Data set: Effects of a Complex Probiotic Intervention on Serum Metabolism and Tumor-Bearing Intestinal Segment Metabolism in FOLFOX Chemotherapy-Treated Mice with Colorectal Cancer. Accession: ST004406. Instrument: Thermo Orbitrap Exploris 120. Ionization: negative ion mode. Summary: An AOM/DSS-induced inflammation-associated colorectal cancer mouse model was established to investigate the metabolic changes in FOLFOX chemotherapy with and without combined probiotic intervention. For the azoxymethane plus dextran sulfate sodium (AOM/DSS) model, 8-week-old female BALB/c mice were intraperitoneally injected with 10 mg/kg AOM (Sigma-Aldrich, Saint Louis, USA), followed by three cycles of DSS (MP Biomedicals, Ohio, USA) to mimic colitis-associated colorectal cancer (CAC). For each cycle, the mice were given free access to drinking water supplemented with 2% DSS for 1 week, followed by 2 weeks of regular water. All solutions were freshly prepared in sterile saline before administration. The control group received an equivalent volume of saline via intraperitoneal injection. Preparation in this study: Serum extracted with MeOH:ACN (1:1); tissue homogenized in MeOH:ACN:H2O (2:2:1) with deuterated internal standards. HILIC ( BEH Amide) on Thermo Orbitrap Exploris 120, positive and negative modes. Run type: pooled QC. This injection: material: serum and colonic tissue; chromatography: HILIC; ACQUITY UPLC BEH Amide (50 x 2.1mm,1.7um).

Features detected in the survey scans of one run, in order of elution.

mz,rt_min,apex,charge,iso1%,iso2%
247.071,0.67,3.5e5,-,-,-
241.216,0.67,3.3e5,-,-,-
493.388,0.67,3.2e5,-,-,-
115.003,0.67,3.0e5,-,-,-
297.169,0.67,2.6e5,-,-,-
337.236,0.67,2.5e5,-,-,-
555.271,0.68,1.5e6,1,32,-
461.310,0.68,1.2e6,1,32,-
101.060,0.68,1.0e6,-,-,-
511.253,0.68,9.5e5,-,-,-
377.232,0.68,7.3e5,-,-,-
994.618,0.68,7.2e5,1,55,-
161.045,0.68,7.1e5,-,-,-
942.578,0.68,7.1e5,1,57,-
888.593,0.68,6.5e5,-,-,-
214.057,0.68,5.4e5,-,-,-
223.045,0.68,5.3e5,-,-,-
239.077,0.68,4.8e5,-,-,-
195.050,0.68,4.0e5,-,-,-
206.012,0.68,3.6e5,-,-,-
910.599,0.68,3.6e5,-,-,-
351.056,0.68,3.5e5,-,-,-
898.576,0.69,1.9e6,-,-,-
984.625,0.69,1.8e6,1,56,-
761.578,0.69,1.7e6,1,42,-
250.111,0.69,1.2e6,-,-,-
986.637,0.69,1.2e6,-,-,-
215.013,0.69,1.1e6,-,-,-
914.549,0.69,9.3e5,-,-,-
962.631,0.69,8.9e5,-,-,-
337.149,0.69,8.9e5,-,-,-
281.050,0.69,8.8e5,-,-,-
299.076,0.69,7.8e5,-,-,-
513.269,0.69,7.2e5,-,-,-
369.300,0.69,7.0e5,-,-,-
186.055,0.69,6.7e5,-,-,-
483.307,0.69,5.4e5,-,-,-
509.322,0.69,5.4e5,-,-,-
960.622,0.69,4.4e5,-,-,-
296.061,0.69,4.2e5,-,-,-
405.113,0.69,4.1e5,-,-,-
249.025,0.69,2.9e5,-,-,-
946.565,0.69,2.6e5,-,-,-
105.019,0.69,2.4e5,-,-,-
263.043,0.70,1.7e6,-,-,-
290.062,0.70,1.3e6,-,-,-
270.170,0.70,1.1e6,-,-,-
531.271,0.70,9.6e5,-,-,-
331.077,0.70,9.6e5,-,-,-
228.027,0.70,7.3e5,-,-,-
926.608,0.70,6.7e5,1,70,-
265.040,0.70,5.8e5,-,-,-
190.035,0.70,5.7e5,-,-,-
871.687,0.70,5.0e5,1,69,-
507.306,0.70,4.8e5,-,-,-
1013.660,0.70,3.9e5,-,-,-
399.184,0.70,3.7e5,-,-,-
309.069,0.70,3.7e5,-,-,-
229.143,0.70,3.6e5,-,-,-
901.542,0.70,3.5e5,-,-,-
230.024,0.70,2.7e5,-,-,-
427.195,0.70,2.5e5,-,-,-
255.159,0.71,1.1e6,1,16,-
553.300,0.71,8.9e5,1,27,-
187.133,0.71,7.2e5,-,-,-
247.133,0.71,5.1e5,-,-,-
435.222,0.71,3.6e5,-,-,-
403.159,0.71,3.3e5,-,-,-
185.017,0.71,3.2e5,-,-,-
869.671,0.71,2.3e5,-,-,-
375.252,0.72,1.4e6,1,28,-
447.204,0.72,8.4e5,-,-,-
172.957,0.72,7.1e5,-,-,-
191.072,0.72,5.7e5,-,-,-
283.067,0.72,5.2e5,-,-,-
151.061,0.72,5.1e5,-,-,-
232.924,0.72,4.3e5,-,-,-
367.284,0.72,3.7e5,-,-,-
511.303,0.72,3.0e5,-,-,-
277.073,0.72,3.0e5,-,-,-
250.967,0.72,2.9e5,-,-,-
172.990,0.72,2.8e5,-,-,-
425.180,0.72,2.6e5,-,-,-
147.946,0.72,2.4e5,-,-,-
297.065,0.72,2.4e5,-,-,-
109.040,0.72,2.0e5,-,-,-
106.041,0.72,1.8e5,-,-,-
225.112,0.73,1.5e6,1,18,-
91.055,0.73,7.8e5,-,-,-
313.092,0.73,6.9e5,-,-,-
135.045,0.73,4.6e5,-,-,-
309.118,0.73,4.5e5,-,-,-
102.019,0.73,4.0e5,-,-,-
191.001,0.73,2.1e5,-,-,-
753.454,0.73,1.5e5,-,-,-
140.010,0.75,1.1e6,-,-,-
180.033,0.75,1.0e6,-,-,-
97.004,0.75,2.6e5,-,-,-
267.071,0.75,2.4e5,-,-,-
217.047,0.75,1.6e5,-,-,-
850.599,0.75,1.4e5,-,-,-
765.456,0.75,1.3e5,-,-,-
315.082,0.76,6.7e5,-,-,-
751.440,0.76,3.5e5,-,-,-
183.015,0.76,3.4e5,-,-,-
172.036,0.76,3.1e5,-,-,-
778.533,0.76,2.5e5,1,57,-
261.052,0.76,1.7e5,-,-,-
253.055,0.76,1.3e5,-,-,-
103.956,0.76,1.0e5,-,-,-
537.287,0.77,4.3e5,-,-,-
898.614,0.77,1.9e5,-,-,-
355.284,0.77,1.8e5,-,-,-
927.570,0.77,1.4e5,-,-,-
118.992,0.77,1.2e5,-,-,-
94.065,0.77,9.0e4,-,-,-
99.008,0.78,1.2e6,-,-,-
218.045,0.78,6.8e5,-,-,-
870.578,0.78,6.3e5,1,71,-
896.598,0.78,6.2e5,1,56,-
211.133,0.78,6.0e5,-,-,-
868.563,0.78,5.4e5,-,-,-
789.574,0.78,3.3e5,1,47,-
281.138,0.78,1.9e5,-,-,-
93.841,0.78,1.7e5,-,-,-
231.076,0.78,1.4e5,-,-,-
942.545,0.78,1.4e5,-,-,-
245.042,0.78,1.3e5,-,-,-
133.050,0.79,4.3e5,-,-,-
483.271,0.79,3.9e5,1,37,-
956.576,0.79,2.1e5,-,-,-
957.578,0.79,2.1e5,-,-,-
389.180,0.79,1.5e5,-,-,-
955.565,0.79,1.5e5,-,-,-
447.168,0.79,1.3e5,-,-,-
984.609,0.79,1.0e5,-,-,-
859.530,0.80,2.2e5,-,-,-
591.352,0.80,1.9e5,-,-,-
858.581,0.80,1.7e5,-,-,-
886.614,0.80,1.5e5,-,-,-
271.154,0.80,1.3e5,-,-,-
325.201,0.80,9.1e4,-,-,-
874.611,0.81,9.7e5,1,42,14
892.561,0.81,5.1e5,1,59,-
315.216,0.81,4.0e5,-,-,-
207.059,0.81,2.2e5,-,-,-
982.595,0.81,2.1e5,-,-,-
926.567,0.81,1.9e5,-,-,-
752.443,0.81,1.7e5,-,-,-
397.013,0.81,1.7e5,-,-,-
1044.577,0.81,9.6e4,-,-,-
899.619,0.81,7.4e4,-,-,-
127.001,0.82,2.9e5,-,-,-
834.581,0.82,2.6e5,1,49,-
137.035,0.82,2.4e5,-,-,-
899.679,0.82,2.4e5,1,69,-
867.547,0.82,2.3e5,-,-,-
954.561,0.82,2.1e5,-,-,-
445.294,0.82,2.0e5,-,-,-
86.987,0.82,2.0e5,-,-,-
235.045,0.82,1.8e5,-,-,-
843.549,0.82,1.7e5,-,-,-
998.570,0.82,1.4e5,-,-,-
412.987,0.82,1.2e5,-,-,-
395.170,0.82,1.1e5,-,-,-
280.066,0.83,2.0e6,1,10,-
116.928,0.83,1.2e6,-,-,-
341.268,0.83,1.2e6,-,-,-
89.013,0.83,8.9e5,-,-,-
239.092,0.83,8.9e5,-,-,-
417.139,0.83,3.8e5,-,-,-
253.030,0.83,3.6e5,-,-,-
157.050,0.83,3.6e5,-,-,-
261.024,0.83,2.9e5,-,-,-
363.072,0.83,2.3e5,-,-,-
765.523,0.83,1.9e5,-,-,-
153.055,0.83,1.5e5,-,-,-
162.982,0.83,1.4e5,-,-,-
86.999,0.83,1.3e5,-,-,-
93.034,0.83,1.2e5,-,-,-
87.020,0.83,1.2e5,-,-,-
467.372,0.83,1.1e5,-,-,-
783.516,0.83,1.1e5,-,-,-
787.537,0.83,1.0e5,-,-,-
383.206,0.83,9.3e4,-,-,-
218.988,0.83,8.5e4,-,-,-
114.019,0.83,8.0e4,-,-,-
369.227,0.85,1.8e6,1,24,-
339.253,0.85,1.5e6,-,-,-
146.965,0.85,1.1e6,-,-,-
255.046,0.85,1.0e6,-,-,-
240.035,0.85,9.3e5,-,-,-
87.045,0.85,7.6e5,-,-,-
278.051,0.85,6.3e5,-,-,-
171.986,0.85,5.6e5,-,-,-
359.188,0.85,5.6e5,-,-,-
367.211,0.85,5.3e5,1,26,-
321.137,0.85,4.8e5,-,-,-
135.066,0.85,3.8e5,-,-,-
375.181,0.85,3.4e5,1,24,-
